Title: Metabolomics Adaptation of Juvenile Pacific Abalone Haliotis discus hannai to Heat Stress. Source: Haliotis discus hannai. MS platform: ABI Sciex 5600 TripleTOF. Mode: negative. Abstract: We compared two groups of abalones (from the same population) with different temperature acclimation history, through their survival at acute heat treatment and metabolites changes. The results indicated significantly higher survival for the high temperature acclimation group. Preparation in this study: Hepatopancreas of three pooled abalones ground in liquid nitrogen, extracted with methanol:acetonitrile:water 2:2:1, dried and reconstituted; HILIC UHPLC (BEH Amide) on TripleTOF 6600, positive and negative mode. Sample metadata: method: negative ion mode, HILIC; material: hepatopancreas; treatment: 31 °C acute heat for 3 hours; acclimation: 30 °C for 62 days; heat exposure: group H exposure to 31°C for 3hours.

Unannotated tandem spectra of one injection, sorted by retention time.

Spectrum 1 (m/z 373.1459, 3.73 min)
MAJOR (50-100%) at m/z 152.0370.
MINOR (0-15%) at m/z 59.0178 / 61.9875 / 79.9559 / 89.0244 / 91.0218 / 122.9759 / 135.0412 / 154.0363 / 171.0088 / 184.0194 / 187.1110 / 198.0287 / 231.1367.

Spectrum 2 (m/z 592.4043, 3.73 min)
MAJOR (50-100%) at m/z 152.0388.
MINOR (0-15%) at m/z 61.9875 / 78.9201 / 79.9584 / 83.0219 / 96.9723 / 122.9822 / 123.9800 / 128.0325 / 224.0643 / 261.0540 / 387.2237 / 540.2809 / 554.3981.

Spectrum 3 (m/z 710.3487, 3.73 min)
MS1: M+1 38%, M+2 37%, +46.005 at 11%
MAJOR (50-100%) at m/z 152.0353.
MODERATE (15-50%) at m/z 79.9521 / 305.0854 / 431.1705 / 666.2839.
MINOR (0-15%) at m/z 45.9946 / 78.9163 / 113.0609 / 154.0293 / 257.9368 / 278.1336 / 557.2773 / 634.1821 / 650.3400.

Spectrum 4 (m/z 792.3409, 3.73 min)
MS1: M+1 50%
MAJOR (50-100%) at m/z 617.2670.
MINOR (0-15%) at m/z 112.9534 / 152.0336 / 301.2170 / 305.0854 / 467.2170 / 616.2793 / 617.7419 / 639.2458 / 710.4266 / 712.3044 / 730.3944 / 732.3174 / 774.4068.

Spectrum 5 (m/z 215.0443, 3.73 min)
MAJOR (50-100%) at m/z 89.0231 / 152.0353.
MODERATE (15-50%) at m/z 55.0159 / 59.0178 / 61.9886 / 73.0294 / 75.0122 / 79.9584 / 81.0465 / 82.9617 / 87.0047 / 99.0102 / 113.0400 / 155.0338.

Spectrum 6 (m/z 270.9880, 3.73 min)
MAJOR (50-100%) at m/z 44.9975.
MODERATE (15-50%) at m/z 61.9886 / 83.0501 / 112.9997 / 115.0193 / 116.0510 / 126.9091 / 143.0374 / 144.9818 / 152.0370 / 153.0350 / 154.9428 / 174.0211 / 252.9976.

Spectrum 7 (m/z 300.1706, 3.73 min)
MAJOR (50-100%) at m/z 61.9886 / 96.9653 / 176.0328.
MODERATE (15-50%) at m/z 59.0146 / 72.0086 / 74.0211 / 78.9201 / 79.9559 / 88.0341 / 116.0677 / 138.9758 / 173.0160 / 214.1591 / 220.0228.

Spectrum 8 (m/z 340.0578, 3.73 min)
MAJOR (50-100%) at m/z 61.9898 / 198.0346.
MODERATE (15-50%) at m/z 84.0056 / 111.0082 / 152.0405 / 153.9996 / 161.0757 / 162.0582 / 181.0027 / 199.0703 / 203.0916 / 217.9764 / 247.0824 / 280.0258.

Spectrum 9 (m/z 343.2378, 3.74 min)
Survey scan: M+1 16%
MAJOR (50-100%) at m/z 283.2568.
MODERATE (15-50%) at m/z 59.0168 / 122.9681 / 152.0388 / 153.0472 / 154.0293 / 157.0226 / 171.0199 / 195.1520 / 201.0261 / 213.1690 / 279.1751 / 281.2335 / 283.0109.

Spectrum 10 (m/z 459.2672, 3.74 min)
MAJOR (50-100%) at m/z 59.0146 / 152.0405 / 283.2544 / 385.2021.
MODERATE (15-50%) at m/z 61.9886 / 79.9559 / 80.9163 / 122.9822 / 124.0082 / 124.9756 / 152.9968 / 171.1026 / 252.0508 / 429.2031.

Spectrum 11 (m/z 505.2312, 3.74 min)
MAJOR (50-100%) at m/z 152.0388.
MODERATE (15-50%) at m/z 59.0168.
MINOR (0-15%) at m/z 41.0055 / 79.9571 / 115.0525 / 122.9837 / 153.0472 / 209.9680 / 316.1935 / 392.1505 / 415.2019 / 442.2447 / 445.0271 / 469.3031.

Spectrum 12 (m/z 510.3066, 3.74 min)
MAJOR (50-100%) at m/z 153.0002 / 423.2440.
MODERATE (15-50%) at m/z 61.9898 / 78.9600 / 94.9801 / 98.0282 / 115.0374 / 122.9728 / 152.0474 / 186.1262 / 405.2316 / 422.2644 / 447.1909 / 450.0006.

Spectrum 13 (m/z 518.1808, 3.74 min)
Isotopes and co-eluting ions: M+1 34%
MAJOR (50-100%) at m/z 122.9775.
MODERATE (15-50%) at m/z 61.9875.
MINOR (0-15%) at m/z 63.9670 / 66.0141 / 78.9613 / 79.9609 / 84.0185 / 94.9884 / 152.0336 / 152.9933 / 359.9573 / 376.0859 / 423.2873 / 431.2085.

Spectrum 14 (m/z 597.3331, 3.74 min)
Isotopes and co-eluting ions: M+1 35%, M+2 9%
MAJOR (50-100%) at m/z 152.9950 / 315.0351.
MODERATE (15-50%) at m/z 80.0489 / 122.9791 / 132.8731 / 141.0210 / 152.0388 / 159.0649 / 166.0902 / 241.0058 / 281.2547 / 517.2420 / 534.1801 / 561.2520.

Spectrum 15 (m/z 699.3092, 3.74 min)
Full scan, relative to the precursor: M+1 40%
MAJOR (50-100%) at m/z 617.2809.
MODERATE (15-50%) at m/z 597.3029.
MINOR (0-15%) at m/z 78.9600 / 130.0182 / 152.0336 / 152.9950 / 171.0107 / 199.0286 / 281.2476 / 301.2243 / 315.0526 / 355.0099 / 583.1992 / 639.1783.

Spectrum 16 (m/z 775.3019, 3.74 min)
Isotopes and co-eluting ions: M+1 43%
MAJOR (50-100%) at m/z 431.0276 / 617.2775 / 715.2216.
MODERATE (15-50%) at m/z 61.9898 / 118.9651 / 122.9650 / 145.9869 / 152.0353 / 304.0406 / 304.9872 / 348.4081 / 356.9879 / 622.2769 / 655.2123.

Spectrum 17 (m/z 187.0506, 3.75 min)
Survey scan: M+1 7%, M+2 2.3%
MAJOR (50-100%) at m/z 115.0225.
MINOR (0-15%) at m/z 43.0000 / 59.0168 / 71.0140 / 89.0272 / 114.0239 / 140.9928 / 143.0527.

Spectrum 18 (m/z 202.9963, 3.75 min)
MAJOR (50-100%) at m/z 59.0125.
MODERATE (15-50%) at m/z 115.0195.
MINOR (0-15%) at m/z 43.0222 / 44.9956 / 52.0235 / 61.0156 / 61.9887 / 65.0132 / 95.0282 / 112.9909 / 142.9586 / 143.1015 / 156.9771 / 187.0344.

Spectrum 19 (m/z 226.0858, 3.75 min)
MAJOR (50-100%) at m/z 59.0136.
MODERATE (15-50%) at m/z 61.9910 / 79.9573 / 106.9813 / 152.0373.
MINOR (0-15%) at m/z 60.0164 / 63.9918 / 65.9914 / 68.0170 / 68.9964 / 70.9951 / 81.0340 / 83.0540 / 84.0508.

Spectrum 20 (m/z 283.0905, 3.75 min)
MAJOR (50-100%) at m/z 61.9887.
MINOR (0-15%) at m/z 41.9978 / 45.9956 / 59.0136 / 79.9547 / 85.0329 / 87.0507 / 92.0235 / 98.0186 / 98.9488 / 101.0215 / 143.0561 / 152.0407 / 201.0244.

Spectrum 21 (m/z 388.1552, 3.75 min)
MAJOR (50-100%) at m/z 61.9865 / 128.0326 / 209.0916 / 255.9504.
MODERATE (15-50%) at m/z 60.0186 / 60.9948 / 79.9535 / 89.0259 / 106.9769 / 130.0553 / 199.9837 / 236.0685 / 255.2337 / 358.1551.

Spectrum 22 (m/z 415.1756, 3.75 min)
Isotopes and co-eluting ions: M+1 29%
MAJOR (50-100%) at m/z 61.9865.
MODERATE (15-50%) at m/z 59.0125 / 122.9761.
MINOR (0-15%) at m/z 65.0982 / 79.9598 / 80.9177 / 115.0165 / 152.0442 / 272.9601 / 300.1526 / 352.2120 / 355.2409 / 371.1862 / 379.2134.

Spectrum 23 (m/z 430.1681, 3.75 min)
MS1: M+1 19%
MAJOR (50-100%) at m/z 188.0910 / 290.1170.
MODERATE (15-50%) at m/z 61.9810 / 79.9573 / 83.0131 / 122.9761 / 152.0425 / 204.0844 / 227.1209 / 246.0875 / 248.1066 / 333.1992 / 334.2286 / 370.2608.

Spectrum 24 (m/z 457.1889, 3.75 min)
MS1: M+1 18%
MAJOR (50-100%) at m/z 61.9876.
MODERATE (15-50%) at m/z 152.9918.
MINOR (0-15%) at m/z 59.0125 / 78.9614 / 122.9761 / 124.0053 / 125.0120 / 171.0073 / 217.0151 / 252.0601 / 314.9259 / 332.9684 / 374.9918 / 397.2379.

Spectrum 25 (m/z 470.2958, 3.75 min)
MAJOR (50-100%) at m/z 61.9876 / 266.0621 / 396.2274.
MODERATE (15-50%) at m/z 78.9214 / 87.0127 / 96.9558 / 101.0215 / 113.0237 / 120.9601 / 152.0373 / 226.1456 / 249.0948 / 312.0148 / 358.0487.

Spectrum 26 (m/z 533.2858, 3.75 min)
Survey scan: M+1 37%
MAJOR (50-100%) at m/z 61.9887 / 80.9151.
MODERATE (15-50%) at m/z 140.9861 / 152.0338.
MINOR (0-15%) at m/z 78.9214 / 103.9779 / 117.0175 / 126.9014 / 137.9854 / 147.0213 / 167.9757 / 186.0747 / 188.0872 / 470.2907.

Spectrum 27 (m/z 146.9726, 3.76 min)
MAJOR (50-100%) at m/z 61.9898.
MINOR (0-15%) at m/z 45.9956 / 59.0158 / 75.0123 / 79.9522.

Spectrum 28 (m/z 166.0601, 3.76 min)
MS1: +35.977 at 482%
MAJOR (50-100%) at m/z 66.0108 / 79.9535.
MODERATE (15-50%) at m/z 59.0115 / 61.9898 / 67.0216 / 68.0101 / 72.0445 / 75.9953 / 106.9813 / 135.0349 / 136.0526 / 151.0287.

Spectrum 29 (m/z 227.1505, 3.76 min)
MAJOR (50-100%) at m/z 59.0125 / 61.9854 / 68.9976 / 71.0152 / 89.0246.
MODERATE (15-50%) at m/z 41.9978 / 78.9639 / 85.0290 / 86.0245 / 99.0090 / 114.0540 / 126.9109 / 142.9620 / 219.1693.

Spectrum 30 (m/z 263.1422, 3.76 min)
MAJOR (50-100%) at m/z 59.0168 / 61.9876 / 222.9658.
MODERATE (15-50%) at m/z 41.9996 / 44.9985 / 67.0585 / 73.0343 / 75.0062 / 77.0377 / 111.0306 / 121.1008 / 129.0204 / 203.0018 / 219.0050.

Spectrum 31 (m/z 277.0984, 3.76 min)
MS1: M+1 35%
MAJOR (50-100%) at m/z 61.9876 / 89.0219 / 196.9724 / 214.9849 / 248.9795.
MODERATE (15-50%) at m/z 46.9960 / 78.9189 / 98.9558 / 122.9777 / 128.9837 / 140.0166 / 146.0789 / 148.0438 / 184.9779.

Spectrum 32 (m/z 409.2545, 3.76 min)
MAJOR (50-100%) at m/z 152.9970.
MODERATE (15-50%) at m/z 152.0373.
MINOR (0-15%) at m/z 59.0179 / 61.9898 / 78.9576 / 130.0857 / 171.0128 / 214.1656 / 233.0660 / 270.9716 / 303.0813 / 330.1842 / 349.0096 / 371.2105.

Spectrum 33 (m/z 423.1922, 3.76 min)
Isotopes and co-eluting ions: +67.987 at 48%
MAJOR (50-100%) at m/z 61.9921 / 152.0407.
MODERATE (15-50%) at m/z 45.9918 / 59.0147 / 67.0585 / 74.0079 / 79.9585 / 99.9214 / 110.9995 / 129.0699 / 152.9901 / 176.9777 / 302.9443 / 325.0639.

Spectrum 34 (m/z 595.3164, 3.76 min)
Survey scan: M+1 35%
MAJOR (50-100%) at m/z 152.9935.
MODERATE (15-50%) at m/z 44.9203 / 61.9876 / 124.9727 / 176.0274 / 206.0143 / 223.0099 / 241.0018 / 261.0499 / 279.2296 / 315.0481 / 402.1968 / 532.2209 / 535.2013.

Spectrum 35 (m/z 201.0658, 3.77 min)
MAJOR (50-100%) at m/z 59.0147.
MINOR (0-15%) at m/z 41.9978 / 43.0000 / 55.0201 / 61.9899 / 67.0124 / 72.0135 / 89.0219 / 113.0491 / 115.0180 / 127.0297 / 128.0152 / 141.0061 / 157.0405.

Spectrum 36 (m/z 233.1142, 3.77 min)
MAJOR (50-100%) at m/z 59.0125 / 89.0246 / 97.0665 / 129.0220 / 154.9465 / 159.0598 / 173.0125.
MODERATE (15-50%) at m/z 41.0002 / 61.9876 / 72.9959 / 114.9788 / 127.0043 / 143.0796 / 184.9703.

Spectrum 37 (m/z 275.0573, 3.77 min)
MAJOR (50-100%) at m/z 96.9586.
MINOR (0-15%) at m/z 60.0175 / 61.9843 / 68.9941 / 73.0283 / 79.9598 / 85.0329 / 87.0061 / 89.0272 / 99.0453 / 101.0215 / 107.9895 / 159.0173 / 233.1626.

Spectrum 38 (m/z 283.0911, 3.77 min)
MAJOR (50-100%) at m/z 61.9876.
MINOR (0-15%) at m/z 45.9909 / 59.0158 / 83.0553 / 89.0259 / 96.9558 / 101.0187 / 115.0858 / 122.9715 / 135.0251 / 136.0001 / 143.0225 / 157.0299 / 201.0384.

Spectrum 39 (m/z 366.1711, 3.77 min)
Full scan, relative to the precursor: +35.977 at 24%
MAJOR (50-100%) at m/z 214.1533 / 286.1524 / 300.1477.
MODERATE (15-50%) at m/z 94.9789 / 101.0469 / 122.9730 / 130.0537 / 137.0740 / 154.0923 / 201.1241 / 268.1407 / 280.0615 / 312.1588 / 330.1587.

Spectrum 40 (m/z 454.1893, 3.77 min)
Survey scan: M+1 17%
MAJOR (50-100%) at m/z 61.9887.
MINOR (0-15%) at m/z 122.9715 / 188.0891 / 290.1242.

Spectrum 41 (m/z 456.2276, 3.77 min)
MAJOR (50-100%) at m/z 61.9887 / 124.0131 / 252.0512.
MODERATE (15-50%) at m/z 152.9970 / 171.0018.
MINOR (0-15%) at m/z 63.9930 / 86.0023 / 122.9730 / 152.0390 / 186.1188 / 206.0143 / 290.1218 / 292.1287 / 354.2668.

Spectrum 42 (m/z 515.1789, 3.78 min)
MAJOR (50-100%) at m/z 61.9876.
MODERATE (15-50%) at m/z 122.9761.
MINOR (0-15%) at m/z 45.9937 / 62.9841 / 79.9585 / 94.9830 / 101.0300 / 143.0325 / 145.0497 / 187.0402 / 205.0714 / 309.1074 / 351.1289 / 437.3180.

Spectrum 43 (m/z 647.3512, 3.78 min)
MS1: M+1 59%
MAJOR (50-100%) at m/z 351.1210.
MODERATE (15-50%) at m/z 45.9975 / 61.9876 / 122.9777 / 126.9046 / 129.0156 / 145.0480 / 152.9953 / 181.9628 / 315.0606 / 331.2653 / 515.2664 / 565.0280 / 603.3052.

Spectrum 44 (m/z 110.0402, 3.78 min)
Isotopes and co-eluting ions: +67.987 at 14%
MAJOR (50-100%) at m/z 90.0125.
MODERATE (15-50%) at m/z 42.0005 / 66.0382.

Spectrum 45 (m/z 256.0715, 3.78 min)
MAJOR (50-100%) at m/z 61.9921 / 100.0464.
MODERATE (15-50%) at m/z 57.9764 / 59.0158 / 81.0492 / 92.0316 / 94.0417 / 96.9544 / 98.0228 / 109.0435 / 112.0384 / 115.0512 / 122.0584 / 228.9460.

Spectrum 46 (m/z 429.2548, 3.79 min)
MAJOR (50-100%) at m/z 59.0158 / 61.9876 / 100.0450 / 122.9730 / 142.0527 / 152.9953 / 171.0054 / 186.0786 / 333.2403 / 351.2368 / 369.2502 / 427.2990 / 429.2504.
MODERATE (15-50%) at m/z 83.0144.

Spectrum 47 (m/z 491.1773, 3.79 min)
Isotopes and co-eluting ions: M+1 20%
MAJOR (50-100%) at m/z 59.0147 / 455.3023.
MODERATE (15-50%) at m/z 60.9937 / 80.9240 / 89.0246 / 94.0431 / 96.0075 / 102.0297 / 189.0386 / 213.0729 / 351.2395 / 369.2367 / 393.1285 / 408.9779.

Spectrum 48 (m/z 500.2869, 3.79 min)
MAJOR (50-100%) at m/z 61.9876 / 201.1440 / 303.2306 / 426.2422 / 456.2744.
MODERATE (15-50%) at m/z 66.0370 / 71.0128 / 89.0206 / 122.9839 / 166.0706 / 200.0334 / 224.0667 / 422.3229 / 424.2571.

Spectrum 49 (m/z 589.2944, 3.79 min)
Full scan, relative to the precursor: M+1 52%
MAJOR (50-100%) at m/z 122.9761 / 135.9673 / 553.3936 / 559.2438.
MODERATE (15-50%) at m/z 105.0208 / 136.8569 / 136.9951 / 224.0646 / 317.1193 / 333.1043 / 450.2130 / 469.1730 / 529.3040 / 551.6759.

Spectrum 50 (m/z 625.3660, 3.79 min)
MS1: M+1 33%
MAJOR (50-100%) at m/z 315.0506 / 562.3388.
MODERATE (15-50%) at m/z 61.9865 / 94.9762 / 108.0099 / 122.9793 / 124.9758 / 152.0407 / 152.9901 / 173.0828 / 545.2648 / 565.0347 / 565.2117 / 589.2464.

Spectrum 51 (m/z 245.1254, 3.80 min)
MAJOR (50-100%) at m/z 59.0125 / 61.9876 / 101.0243 / 115.0873.
MODERATE (15-50%) at m/z 41.9978 / 57.0291 / 71.0128 / 81.0314 / 82.0301 / 83.0515 / 94.9803 / 141.0979 / 169.0940 / 185.1155.

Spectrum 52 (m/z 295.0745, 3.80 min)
MAJOR (50-100%) at m/z 124.0084.
MODERATE (15-50%) at m/z 41.9987 / 43.0037 / 45.9909 / 59.0179 / 61.9887 / 71.0554 / 79.9572 / 106.9769 / 140.0283 / 190.0194 / 206.0001 / 248.9772 / 277.0569.

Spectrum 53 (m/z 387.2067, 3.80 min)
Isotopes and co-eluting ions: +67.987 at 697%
MAJOR (50-100%) at m/z 59.0158 / 195.0737.
MODERATE (15-50%) at m/z 61.9876 / 66.0085 / 71.0460 / 80.9164 / 96.9599 / 98.9460 / 122.9761 / 124.0084 / 309.1518 / 343.1952 / 352.1512 / 357.2035.

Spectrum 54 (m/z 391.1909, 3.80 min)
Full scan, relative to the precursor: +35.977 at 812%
MAJOR (50-100%) at m/z 59.0158 / 61.9887 / 100.0394 / 355.2143.
MODERATE (15-50%) at m/z 79.9585 / 83.0463 / 84.0431 / 89.0298 / 95.0008 / 122.9714 / 173.0125 / 254.9486 / 311.1812 / 313.0134.

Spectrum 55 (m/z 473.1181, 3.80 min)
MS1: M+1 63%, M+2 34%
MAJOR (50-100%) at m/z 61.9876 / 80.9202.
MODERATE (15-50%) at m/z 62.9930 / 78.9664 / 99.0453 / 100.0408 / 124.0397 / 130.0889 / 152.9918 / 173.0051 / 177.9980 / 183.0810 / 194.0642 / 197.0927.

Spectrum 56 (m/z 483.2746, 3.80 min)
MAJOR (50-100%) at m/z 89.0219 / 152.9918.
MODERATE (15-50%) at m/z 61.9898 / 113.0342 / 120.0083 / 122.9792 / 137.0625 / 140.0782 / 152.0130 / 219.0195 / 330.1382 / 356.9194 / 395.2629 / 447.1172.

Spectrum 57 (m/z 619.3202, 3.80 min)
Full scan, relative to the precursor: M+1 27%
MAJOR (50-100%) at m/z 303.2305.
MODERATE (15-50%) at m/z 152.9952 / 241.0126 / 315.0405 / 439.2243.

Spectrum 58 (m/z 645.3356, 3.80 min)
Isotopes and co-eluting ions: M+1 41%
MAJOR (50-100%) at m/z 619.2910.
MINOR (0-15%) at m/z 152.9987 / 241.0126 / 303.2329 / 315.0505 / 439.2302.

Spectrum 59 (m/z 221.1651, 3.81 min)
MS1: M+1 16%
MAJOR (50-100%) at m/z 59.0168.
MODERATE (15-50%) at m/z 61.9876 / 66.0016 / 73.0343 / 74.9770 / 77.0401 / 89.0245 / 101.0257 / 115.0180 / 123.0603 / 130.9816 / 133.0548 / 136.0148 / 148.9943.

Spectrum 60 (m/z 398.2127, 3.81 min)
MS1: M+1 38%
MAJOR (50-100%) at m/z 201.1479.
MODERATE (15-50%) at m/z 61.9909.
MINOR (0-15%) at m/z 59.0168 / 80.0226 / 86.0271 / 111.0499 / 115.0421 / 122.9714 / 126.9045 / 196.0445 / 204.0302 / 214.0422 / 338.2536 / 380.2540.

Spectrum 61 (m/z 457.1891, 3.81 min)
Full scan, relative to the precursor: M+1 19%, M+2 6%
MAJOR (50-100%) at m/z 61.9898.
MINOR (0-15%) at m/z 45.9956 / 59.0114 / 78.9576 / 79.9560 / 120.9848 / 122.9839 / 124.0068 / 152.9970 / 201.1599 / 216.9964 / 252.0444 / 374.9862 / 439.2802.

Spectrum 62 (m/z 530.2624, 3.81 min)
MAJOR (50-100%) at m/z 61.9898 / 171.0072.
MINOR (0-15%) at m/z 74.9916 / 78.9614 / 79.9585 / 122.9777 / 134.8978 / 137.9953 / 152.0286 / 447.9793 / 467.1903 / 470.3089 / 500.2410 / 512.2052.

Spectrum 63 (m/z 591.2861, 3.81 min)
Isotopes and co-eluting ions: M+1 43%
MAJOR (50-100%) at m/z 122.9792 / 241.0105 / 561.3094.
MODERATE (15-50%) at m/z 61.9887 / 138.8650 / 152.9900 / 227.0616 / 261.0476 / 275.2004 / 315.0580 / 411.2574 / 553.3967 / 555.4251 / 589.3997.

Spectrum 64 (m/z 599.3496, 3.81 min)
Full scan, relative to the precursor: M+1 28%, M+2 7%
MAJOR (50-100%) at m/z 241.0126 / 283.2619 / 315.0505 / 419.2527.
MODERATE (15-50%) at m/z 152.9935.

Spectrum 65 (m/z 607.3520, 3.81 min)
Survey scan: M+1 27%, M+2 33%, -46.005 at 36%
MAJOR (50-100%) at m/z 541.3339 / 599.3181.
MINOR (0-15%) at m/z 122.9808 / 155.0812 / 215.0590 / 223.0077 / 241.0126 / 283.2666 / 285.1477 / 509.3246 / 511.3214 / 539.3087 / 553.3571 / 571.3455.

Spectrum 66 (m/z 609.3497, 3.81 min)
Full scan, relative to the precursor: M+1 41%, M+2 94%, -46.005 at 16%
MAJOR (50-100%) at m/z 541.3242.
MODERATE (15-50%) at m/z 285.1595 / 543.3336 / 571.3522.
MINOR (0-15%) at m/z 145.0564 / 146.0483 / 255.2269 / 256.2382 / 371.2050 / 509.3056 / 539.3250 / 550.2639 / 553.3339 / 573.2247.

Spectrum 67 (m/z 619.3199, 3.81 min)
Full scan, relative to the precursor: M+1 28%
MAJOR (50-100%) at m/z 303.2305.
MODERATE (15-50%) at m/z 152.9935 / 241.0126 / 315.0430 / 439.2184.

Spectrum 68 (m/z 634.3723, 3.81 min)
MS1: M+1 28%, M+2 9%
MAJOR (50-100%) at m/z 619.2841.
MINOR (0-15%) at m/z 61.9887 / 152.9935 / 241.0061 / 303.2329 / 315.0430 / 439.2272 / 541.3536 / 571.3320.

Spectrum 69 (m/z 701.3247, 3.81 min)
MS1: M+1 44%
MAJOR (50-100%) at m/z 619.2910.
MINOR (0-15%) at m/z 119.9406 / 122.9777 / 124.9774 / 241.0126 / 248.9683 / 355.0263 / 439.2184 / 571.3185 / 617.2818 / 634.2821 / 638.1599 / 641.1490 / 641.2629.

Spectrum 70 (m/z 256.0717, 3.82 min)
MAJOR (50-100%) at m/z 59.0125 / 61.9876 / 219.8479 / 228.9416.
MODERATE (15-50%) at m/z 72.0110 / 100.0351 / 108.9760 / 112.0071 / 124.0036 / 143.0829 / 154.9429 / 166.9990 / 201.8400 / 220.1460.

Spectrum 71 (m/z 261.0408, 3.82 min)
MAJOR (50-100%) at m/z 96.9613.
MODERATE (15-50%) at m/z 171.0164.
MINOR (0-15%) at m/z 44.0187 / 59.0125 / 61.9898 / 79.9534 / 87.0074 / 89.0219 / 98.9530 / 101.0271 / 125.0622 / 137.0361 / 163.0563 / 199.0130.

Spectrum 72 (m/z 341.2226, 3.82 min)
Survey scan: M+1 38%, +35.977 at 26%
MAJOR (50-100%) at m/z 59.0136 / 61.9920 / 130.0856.
MODERATE (15-50%) at m/z 83.0489 / 98.0242 / 100.0422 / 122.9745 / 152.0406 / 167.0499 / 240.0906 / 257.1523 / 259.0125 / 280.8945 / 281.2479.

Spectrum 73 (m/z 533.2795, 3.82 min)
MAJOR (50-100%) at m/z 80.9176.
MODERATE (15-50%) at m/z 61.9887 / 79.9547 / 104.0337 / 111.0113 / 129.0730 / 135.8935 / 136.8569 / 140.9844 / 152.9969 / 160.0058 / 189.0385 / 268.1566 / 391.0413.

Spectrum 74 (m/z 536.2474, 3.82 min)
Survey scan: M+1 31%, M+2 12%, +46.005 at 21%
MAJOR (50-100%) at m/z 61.9876.
MODERATE (15-50%) at m/z 140.9944.
MINOR (0-15%) at m/z 45.9918 / 80.9164 / 82.9580 / 85.9984 / 101.0158 / 117.0160 / 122.9745 / 152.0233 / 311.0374 / 451.3256 / 470.2539 / 518.2306.

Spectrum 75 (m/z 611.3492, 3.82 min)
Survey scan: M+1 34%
MAJOR (50-100%) at m/z 599.3213.
MINOR (0-15%) at m/z 61.9865 / 152.9969 / 189.0365 / 241.0038 / 283.2642 / 284.1471 / 315.0379 / 419.2468 / 431.2469 / 513.1946 / 543.3301 / 567.2713 / 597.4718.

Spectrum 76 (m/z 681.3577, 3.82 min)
MAJOR (50-100%) at m/z 599.3076.
MODERATE (15-50%) at m/z 611.3013.
MINOR (0-15%) at m/z 61.9920 / 105.9893 / 112.9833 / 115.0390 / 119.9483 / 121.9404 / 138.9726 / 141.0177 / 152.9882 / 357.0149 / 621.3138 / 631.2171.

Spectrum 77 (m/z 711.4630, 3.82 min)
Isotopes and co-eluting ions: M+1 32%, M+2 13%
MAJOR (50-100%) at m/z 495.3528 / 599.3247.
MODERATE (15-50%) at m/z 124.9663 / 127.0977 / 128.0326 / 137.0608 / 171.0789 / 197.0571 / 200.0412 / 215.0692 / 316.1439 / 419.3504 / 648.2638 / 651.3159.

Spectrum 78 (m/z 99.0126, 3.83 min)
MAJOR (50-100%) at m/z 82.9567.
MODERATE (15-50%) at m/z 41.0056 / 50.0061 / 53.0420 / 59.0168 / 66.9583 / 69.0010 / 75.9622 / 81.9550.

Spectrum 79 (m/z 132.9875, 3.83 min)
MAJOR (50-100%) at m/z 41.9960 / 43.0000 / 44.9975 / 57.9764 / 59.0168 / 71.0104 / 73.0342 / 76.9649 / 89.0272 / 90.9749 / 115.9225.

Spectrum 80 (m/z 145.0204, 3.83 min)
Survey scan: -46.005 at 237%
MAJOR (50-100%) at m/z 43.0166 / 55.0222.
MODERATE (15-50%) at m/z 46.0051 / 56.9940 / 61.9865 / 68.0123 / 71.0092 / 72.9898 / 73.9970 / 75.0110 / 80.9947 / 83.0156 / 87.0087 / 90.0324.

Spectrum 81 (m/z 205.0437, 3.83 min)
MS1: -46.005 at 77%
MAJOR (50-100%) at m/z 59.0136.
MODERATE (15-50%) at m/z 41.0047 / 41.9978 / 44.9975 / 61.0233 / 61.9887 / 71.0128 / 72.9946 / 79.0188 / 79.9610 / 80.9227 / 83.0105 / 141.0011 / 178.0355.

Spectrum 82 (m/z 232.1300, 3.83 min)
MAJOR (50-100%) at m/z 72.9958 / 85.0639 / 128.0246 / 172.0102.
MODERATE (15-50%) at m/z 43.0184 / 59.0157 / 69.0325 / 78.9738 / 80.9973 / 82.0313 / 113.0551 / 127.0264 / 160.0982 / 171.0164.

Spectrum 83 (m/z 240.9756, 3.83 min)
MAJOR (50-100%) at m/z 59.0157 / 61.9876 / 84.9901 / 99.9494 / 112.9878 / 114.9742 / 142.9989 / 158.9622.
MODERATE (15-50%) at m/z 41.9978 / 43.0019 / 99.0019 / 101.0087 / 131.9370 / 225.0142.

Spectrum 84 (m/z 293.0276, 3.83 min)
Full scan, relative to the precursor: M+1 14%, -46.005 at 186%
MAJOR (50-100%) at m/z 138.9875 / 220.1418 / 221.1522 / 236.1029.
MODERATE (15-50%) at m/z 43.0000 / 61.9909 / 68.9975 / 71.0116 / 84.9901 / 114.9712 / 120.9786 / 143.9853 / 171.9825 / 230.9895.

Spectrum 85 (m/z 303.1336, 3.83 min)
MAJOR (50-100%) at m/z 59.0147 / 61.9898 / 122.9745 / 167.0444 / 267.0692.
MODERATE (15-50%) at m/z 41.9941 / 81.0441 / 89.0258 / 110.0303 / 111.0232 / 128.0374 / 135.0348 / 141.0611 / 189.0172.

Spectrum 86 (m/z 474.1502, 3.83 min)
MAJOR (50-100%) at m/z 78.9214 / 122.9729.
MODERATE (15-50%) at m/z 61.9909 / 80.9176 / 94.9775 / 96.9599 / 108.0143 / 123.9723 / 134.8912 / 141.0611 / 143.9954 / 151.9973 / 152.9344 / 332.0150.

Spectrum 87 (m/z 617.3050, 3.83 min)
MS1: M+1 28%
MAJOR (50-100%) at m/z 152.9952 / 301.2124 / 315.0454 / 437.2090.
MODERATE (15-50%) at m/z 241.0148 / 257.2266.
MINOR (0-15%) at m/z 78.9576 / 615.3593.

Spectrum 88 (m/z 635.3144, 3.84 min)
MAJOR (50-100%) at m/z 617.2676.
MINOR (0-15%) at m/z 61.9876 / 152.9969 / 241.0060 / 257.2311 / 301.2149 / 315.0529 / 371.0100 / 437.2061 / 542.3151 / 559.1671 / 572.3669 / 575.1877 / 591.2706.

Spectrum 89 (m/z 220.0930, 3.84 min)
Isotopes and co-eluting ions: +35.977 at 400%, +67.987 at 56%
MAJOR (50-100%) at m/z 99.0062.
MODERATE (15-50%) at m/z 46.9960 / 58.0203 / 59.0168 / 60.0175 / 61.9898 / 69.0010 / 71.0187 / 86.0023 / 98.0033 / 101.0257 / 113.9954 / 129.0188 / 205.1176.

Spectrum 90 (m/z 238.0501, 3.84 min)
MAJOR (50-100%) at m/z 66.0130 / 75.0074 / 80.9644 / 93.9681 / 96.0461 / 98.0186 / 123.0026 / 124.0005 / 150.0132 / 153.0422 / 154.0714 / 158.9570 / 159.9632 / 167.0191.

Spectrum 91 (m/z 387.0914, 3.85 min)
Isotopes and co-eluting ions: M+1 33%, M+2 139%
MAJOR (50-100%) at m/z 59.0158 / 61.9909 / 255.2337.
MODERATE (15-50%) at m/z 43.0010 / 79.9573 / 100.0324 / 101.0639 / 103.0171 / 162.9828 / 165.0381 / 171.0293 / 189.0308 / 215.0446 / 357.2089.
